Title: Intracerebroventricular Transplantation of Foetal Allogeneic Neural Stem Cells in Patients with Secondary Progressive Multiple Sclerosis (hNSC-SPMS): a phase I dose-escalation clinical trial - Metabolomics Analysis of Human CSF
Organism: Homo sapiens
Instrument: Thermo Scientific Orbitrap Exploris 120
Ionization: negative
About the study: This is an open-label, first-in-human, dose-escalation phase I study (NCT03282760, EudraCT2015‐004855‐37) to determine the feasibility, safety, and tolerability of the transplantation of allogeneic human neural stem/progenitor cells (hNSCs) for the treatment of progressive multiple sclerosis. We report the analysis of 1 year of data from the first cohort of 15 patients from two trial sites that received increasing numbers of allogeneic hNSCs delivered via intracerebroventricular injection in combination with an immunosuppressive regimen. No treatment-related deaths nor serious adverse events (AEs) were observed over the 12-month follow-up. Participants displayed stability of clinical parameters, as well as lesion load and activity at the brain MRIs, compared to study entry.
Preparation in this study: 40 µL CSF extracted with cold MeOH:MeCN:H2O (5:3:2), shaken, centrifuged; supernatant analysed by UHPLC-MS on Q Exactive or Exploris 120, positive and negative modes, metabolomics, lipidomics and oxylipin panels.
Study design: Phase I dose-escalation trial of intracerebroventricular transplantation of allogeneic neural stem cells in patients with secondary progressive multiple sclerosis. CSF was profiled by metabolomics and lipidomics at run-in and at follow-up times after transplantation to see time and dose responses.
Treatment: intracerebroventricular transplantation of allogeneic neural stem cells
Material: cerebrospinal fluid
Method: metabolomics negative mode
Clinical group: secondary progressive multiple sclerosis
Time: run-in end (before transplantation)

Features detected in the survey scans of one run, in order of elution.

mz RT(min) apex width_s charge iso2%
248.9784 0.59 2.6e5 2 - -
406.9923 0.59 1.4e5 2 - -
254.9817 0.59 4.8e5 4 1 -
98.9559 0.59 4.0e5 5 - -
285.9111 0.59 2.5e5 4 - -
481.6596 0.59 2.4e5 6 - -
147.9589 0.59 1.1e5 35 - -
250.9758 0.59 9.9e4 4 - -
261.0728 0.59 8.3e4 4 - -
140.9665 0.59 7.5e4 3 - -
98.9643 0.59 7.4e4 4 - -
303.0835 0.60 1.0e6 5 1 -
237.0074 0.60 8.3e5 4 - -
85.0294 0.60 7.0e5 2 - -
260.0776 0.60 6.9e5 2 1 -
135.8948 0.60 5.6e5 2 - -
210.0286 0.60 3.8e5 2 - -
133.0143 0.60 3.7e5 3 - -
216.9094 0.60 3.7e5 4 - -
264.9433 0.60 3.6e5 2 - -
161.0456 0.60 3.4e5 4 - -
132.9002 0.60 3.1e5 2 - -
242.0670 0.60 2.7e5 5 - -
286.9088 0.60 2.7e5 4 - -
137.8919 0.60 2.6e5 2 - -
170.8332 0.60 1.7e5 2 - -
94.9807 0.60 1.4e5 7 - -
192.9584 0.60 1.4e5 2 - -
266.9403 0.60 1.4e5 2 - -
188.0565 0.60 1.3e5 4 - -
116.9725 0.60 1.3e5 1 - -
302.0518 0.60 1.2e5 5 - -
217.0162 0.60 1.1e5 2 - -
293.0450 0.60 9.1e4 4 - -
97.9595 0.60 7.3e4 4 - -
284.9123 0.60 6.8e5 4 - -
154.9188 0.60 5.5e5 2 - -
209.0302 0.60 5.4e5 3 - -
285.0729 0.60 3.8e5 5 1 -
206.8605 0.60 3.6e5 3 - -
179.9030 0.60 2.5e5 4 - -
208.8574 0.60 2.3e5 2 - -
145.0143 0.60 2.1e5 3 - -
168.9141 0.60 2.0e5 1 - -
289.0678 0.60 2.0e5 5 - -
130.9986 0.60 1.9e5 3 - -
174.0409 0.60 1.8e5 3 - -
283.9193 0.60 1.3e5 4 - -
170.9113 0.60 1.2e5 2 - -
170.8837 0.60 1.1e5 3 - -
180.9006 0.60 9.9e4 3 - -
189.8542 0.60 9.9e4 2 - -
559.1710 0.60 8.3e4 3 - -
209.0127 0.60 7.9e4 1 - -
228.8424 0.60 7.1e4 2 - -
239.0033 0.60 6.9e4 2 - -
87.0087 0.60 1.1e6 2 - -
164.8378 0.60 9.6e5 2 - -
94.9251 0.60 8.0e5 2 - -
78.9591 0.60 2.4e5 4 - -
188.8564 0.60 2.2e5 2 - -
599.1943 0.60 1.8e5 4 - -
302.0994 0.60 1.5e5 3 - -
158.9392 0.60 1.4e5 2 - -
482.1612 0.60 1.4e5 5 - -
299.0934 0.60 1.0e5 5 - -
326.0649 0.60 9.0e4 3 - -
268.8511 0.60 9.0e4 2 - -
132.9368 0.61 2.9e5 2 - -
146.0459 0.61 2.2e5 4 - -
128.0353 0.61 1.9e5 2 - -
355.0881 0.61 1.6e5 3 - -
195.8109 0.61 1.3e5 4 - -
275.1249 0.61 1.2e5 3 - -
279.5666 0.61 1.0e5 2 - -
367.2435 0.61 9.9e4 4 - -
118.9987 0.61 9.4e4 2 - -
153.8686 0.61 9.1e4 3 - -
181.9001 0.61 9.1e4 3 - -
180.9024 0.61 7.9e4 2 - -
283.9141 0.61 7.4e5 4 - -
156.9158 0.61 1.5e5 3 - -
543.1591 0.61 1.4e5 3 - -
264.9056 0.61 1.3e5 4 - -
330.4814 0.61 1.1e5 2 - -
272.0541 0.61 7.2e4 3 - -
136.0333 0.62 7.4e5 3 - -
333.0594 0.62 3.7e5 3 - -
88.9880 0.62 3.7e5 2 - -
202.0723 0.62 3.4e5 4 - -
117.0194 0.62 2.0e5 5 - -
154.9986 0.62 1.8e5 3 - -
207.0146 0.62 1.7e5 3 - -
123.9494 0.62 1.3e5 3 - -
648.1283 0.62 1.2e5 4 1 -
490.4897 0.62 1.1e5 2 - -
66.0098 0.62 1.1e5 2 - -
245.1144 0.62 9.3e4 3 - -
282.9161 0.62 1.4e6 4 - -
96.9697 0.62 4.7e5 4 - -
193.0352 0.62 3.9e5 3 - -
309.1021 0.62 3.6e5 3 - -
178.9051 0.62 2.8e5 4 - -
197.8080 0.62 2.0e5 4 - -
132.0302 0.62 1.9e5 2 - -
230.0671 0.62 1.9e5 4 - -
423.0740 0.62 1.7e5 4 - -
194.0273 0.62 1.6e5 3 - -
328.4844 0.62 1.2e5 2 - -
288.7784 0.62 1.2e5 3 3 -
290.0882 0.62 1.2e5 4 - -
72.9931 0.62 1.1e5 3 - -
229.0119 0.62 1.0e5 3 - -
177.0405 0.62 8.7e4 4 - -
261.0287 0.62 8.3e4 3 - -
82.9719 0.62 8.0e4 3 - -
85.0044 0.62 6.8e4 1 - -
126.9051 0.62 6.7e4 3 - -
274.1045 0.63 1.3e6 3 1 -
497.0928 0.63 8.0e5 4 1 -
148.8639 0.63 4.2e5 2 - -
573.1084 0.63 3.8e5 4 1 23
231.0987 0.63 2.8e5 2 - -
694.6666 0.63 2.5e5 2 - -
558.1675 0.63 2.3e5 3 - -
241.0119 0.63 2.0e5 3 - -
396.1148 0.63 1.7e5 3 - -
98.9669 0.63 1.4e5 4 - -
344.0753 0.63 1.2e5 3 - -
199.8050 0.63 1.2e5 3 - -
354.9857 0.63 1.1e5 2 - -
639.6667 0.63 1.1e5 1 - -
766.0042 0.63 1.1e5 1 - -
349.0550 0.63 8.7e4 2 - -
460.9926 0.63 8.2e4 2 - -
720.1495 0.63 8.0e4 2 - -
355.9844 0.63 7.5e4 1 - -
80.0016 0.63 6.6e4 2 - -
147.0299 0.63 8.3e5 3 1 -
571.1116 0.63 5.3e5 4 - -
267.0722 0.63 5.0e5 3 1 -
205.0353 0.63 4.9e5 4 - -
195.9760 0.63 3.7e5 2 - -
259.0225 0.63 2.3e5 4 - -
694.0013 0.63 2.2e5 2 - -
695.9981 0.63 2.0e5 1 - -
783.6721 0.63 1.8e5 1 - -
693.3358 0.63 1.7e5 2 - -
838.6717 0.63 1.7e5 2 3 -
99.0088 0.63 1.4e5 3 - -
515.9927 0.63 1.4e5 1 - -
329.4829 0.63 1.3e5 1 - -
872.6756 0.63 1.1e5 2 - -
260.0888 0.63 7.6e4 2 - -
179.0561 0.64 9.3e5 3 1 -
75.0088 0.64 6.6e5 3 - -
70.9461 0.64 5.3e5 3 - -
142.9729 0.64 4.3e5 2 - -
87.9726 0.64 3.3e5 3 - -
72.9431 0.64 2.9e5 3 - -
836.0087 0.64 2.7e5 1 1 -
296.0381 0.64 2.5e5 2 - -
365.2463 0.64 2.4e5 4 1 -
695.3327 0.64 2.3e5 2 - -
837.3413 0.64 2.2e5 1 - -
840.0024 0.64 2.2e5 2 - -
89.9697 0.64 2.1e5 2 - -
225.0616 0.64 2.0e5 3 - -
551.9924 0.64 1.8e5 1 - -
259.0130 0.64 1.6e5 3 - -
80.9749 0.64 1.5e5 4 - -
248.0235 0.64 1.4e5 3 - -
103.0037 0.64 1.3e5 3 - -
353.0595 0.64 1.2e5 2 - -
301.9827 0.64 1.1e5 2 - -
254.0784 0.64 1.0e5 3 - -
74.9402 0.64 8.5e4 2 - -
204.0335 0.64 8.1e4 3 - -
500.9872 0.64 7.0e4 2 - -
105.0193 0.64 9.9e5 3 - -
140.9759 0.64 5.5e5 3 - -
193.9790 0.64 3.7e5 3 - -
645.1303 0.64 3.4e5 4 1 67
170.8295 0.64 2.8e5 3 - -
137.0342 0.64 2.2e5 2 - -
197.9731 0.64 1.7e5 3 - -
197.0222 0.64 1.6e5 3 - -
499.6562 0.64 1.5e5 2 - -
498.9903 0.64 1.4e5 1 - -
125.9464 0.64 1.2e5 3 - -
605.6627 0.64 9.0e4 2 - -
721.1470 0.64 8.5e4 3 - -
393.2776 0.64 8.3e4 2 - -
204.8254 0.65 8.1e5 1 - -
202.8283 0.65 6.9e5 1 - -
499.0896 0.65 4.1e5 5 - -
248.9658 0.65 3.0e5 1 - -
170.8333 0.65 2.8e5 2 - -
160.8422 0.65 1.8e5 1 - -
172.8301 0.65 1.3e5 1 - -
